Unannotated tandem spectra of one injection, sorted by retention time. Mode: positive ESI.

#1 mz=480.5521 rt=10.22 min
m/z = 478.5281 h = 3
m/z = 480.5483 h = 100

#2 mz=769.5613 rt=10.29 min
m/z = 146.9810 h = 13
m/z = 184.0729 h = 100
m/z = 185.0752 h = 5
m/z = 195.0018 h = 18
m/z = 575.5023 h = 7
m/z = 597.4851 h = 11
m/z = 721.4802 h = 8
m/z = 758.5674 h = 9
m/z = 759.5696 h = 4

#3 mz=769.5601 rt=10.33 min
m/z = 146.9816 h = 10
m/z = 184.0734 h = 100
m/z = 185.0770 h = 7
m/z = 195.0028 h = 25
m/z = 575.5031 h = 9
m/z = 576.5051 h = 4
m/z = 597.4851 h = 11
m/z = 721.4758 h = 8
m/z = 758.5669 h = 9
m/z = 759.5746 h = 5

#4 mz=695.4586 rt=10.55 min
m/z = 120.9664 h = 7
m/z = 123.1194 h = 5
m/z = 135.1167 h = 7
m/z = 165.0899 h = 12
m/z = 245.2299 h = 7
m/z = 263.2351 h = 18
m/z = 270.3183 h = 5
m/z = 307.2647 h = 6
m/z = 337.2754 h = 12
m/z = 339.2887 h = 9
m/z = 433.2339 h = 6
m/z = 551.5035 h = 15
m/z = 552.5062 h = 5
m/z = 575.5033 h = 29
m/z = 576.5119 h = 18
m/z = 577.5139 h = 5
m/z = 597.4894 h = 28
m/z = 598.4930 h = 17
m/z = 599.5025 h = 48
m/z = 600.5048 h = 18
m/z = 601.5197 h = 100
m/z = 602.5194 h = 26
m/z = 695.4587 h = 20

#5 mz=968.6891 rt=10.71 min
m/z = 89.0608 h = 5
m/z = 133.0869 h = 15
m/z = 177.1110 h = 8
m/z = 195.1206 h = 5
m/z = 239.1475 h = 5
m/z = 245.2254 h = 6
m/z = 263.2367 h = 13
m/z = 264.2401 h = 5
m/z = 283.1754 h = 5
m/z = 307.2626 h = 100
m/z = 308.2668 h = 19
m/z = 309.2759 h = 9

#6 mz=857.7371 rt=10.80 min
m/z = 165.0909 h = 100
m/z = 166.0926 h = 10
m/z = 175.0748 h = 5
m/z = 179.1073 h = 9
m/z = 263.2376 h = 4
m/z = 283.0207 h = 8
m/z = 307.2625 h = 38
m/z = 308.2685 h = 10
m/z = 429.3722 h = 7
m/z = 441.3733 h = 27
m/z = 442.3779 h = 11
m/z = 443.3887 h = 18
m/z = 444.3846 h = 4
m/z = 577.5200 h = 5
m/z = 591.4410 h = 8
m/z = 857.7360 h = 18

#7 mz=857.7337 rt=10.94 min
m/z = 165.0911 h = 100
m/z = 166.0934 h = 10
m/z = 175.0757 h = 4
m/z = 177.0902 h = 5
m/z = 179.1061 h = 9
m/z = 205.1214 h = 4
m/z = 283.0180 h = 9
m/z = 307.2624 h = 35
m/z = 308.2677 h = 11
m/z = 441.3724 h = 33
m/z = 442.3768 h = 11
m/z = 443.3884 h = 14
m/z = 444.3924 h = 6
m/z = 591.4409 h = 7
m/z = 592.4443 h = 5
m/z = 857.7389 h = 17

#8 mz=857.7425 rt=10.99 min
m/z = 165.0906 h = 100
m/z = 166.0936 h = 12
m/z = 179.1076 h = 7
m/z = 205.1234 h = 4
m/z = 263.2351 h = 5
m/z = 283.0215 h = 6
m/z = 307.2625 h = 29
m/z = 308.2666 h = 10
m/z = 429.3690 h = 7
m/z = 441.3738 h = 27
m/z = 442.3772 h = 14
m/z = 443.3883 h = 15
m/z = 444.3904 h = 6
m/z = 591.4381 h = 7
m/z = 857.7369 h = 17

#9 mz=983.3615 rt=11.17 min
m/z = 133.0840 h = 11
m/z = 177.1097 h = 4
m/z = 195.1231 h = 5
m/z = 245.2262 h = 9
m/z = 263.2368 h = 14
m/z = 283.1763 h = 5
m/z = 307.2627 h = 100
m/z = 308.2668 h = 18
m/z = 309.2780 h = 9
m/z = 981.7249 h = 4

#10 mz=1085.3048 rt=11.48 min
m/z = 89.0597 h = 5
m/z = 133.0862 h = 9
m/z = 245.2265 h = 11
m/z = 263.2371 h = 20
m/z = 281.2467 h = 4
m/z = 283.1740 h = 4
m/z = 307.2625 h = 100
m/z = 308.2671 h = 26
m/z = 309.2744 h = 11
m/z = 919.5897 h = 5
m/z = 1082.7700 h = 12
m/z = 1083.2852 h = 15
m/z = 1083.7742 h = 10
m/z = 1085.3047 h = 61

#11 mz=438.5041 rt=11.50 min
m/z = 437.2385 h = 6
m/z = 438.5036 h = 100

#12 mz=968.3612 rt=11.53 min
m/z = 89.0605 h = 4
m/z = 109.1020 h = 4
m/z = 133.0858 h = 14
m/z = 177.1134 h = 7
m/z = 195.1219 h = 5
m/z = 221.1356 h = 5
m/z = 239.1500 h = 6
m/z = 245.2256 h = 9
m/z = 263.2347 h = 16
m/z = 307.2624 h = 100
m/z = 308.2659 h = 28
m/z = 309.2763 h = 6
m/z = 351.2925 h = 5
m/z = 821.6057 h = 9
m/z = 865.6333 h = 6
m/z = 866.6529 h = 4
m/z = 964.6638 h = 5
m/z = 965.7181 h = 5
m/z = 966.0090 h = 5
m/z = 966.2127 h = 4
m/z = 966.3397 h = 8
m/z = 966.6929 h = 7

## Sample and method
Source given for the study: food metagenome
Acquired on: maXis
Extract: ethanol
Material: food and beverage
Method: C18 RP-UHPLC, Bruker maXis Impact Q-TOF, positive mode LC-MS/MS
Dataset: Global Foodomics dataset 3500
Accession: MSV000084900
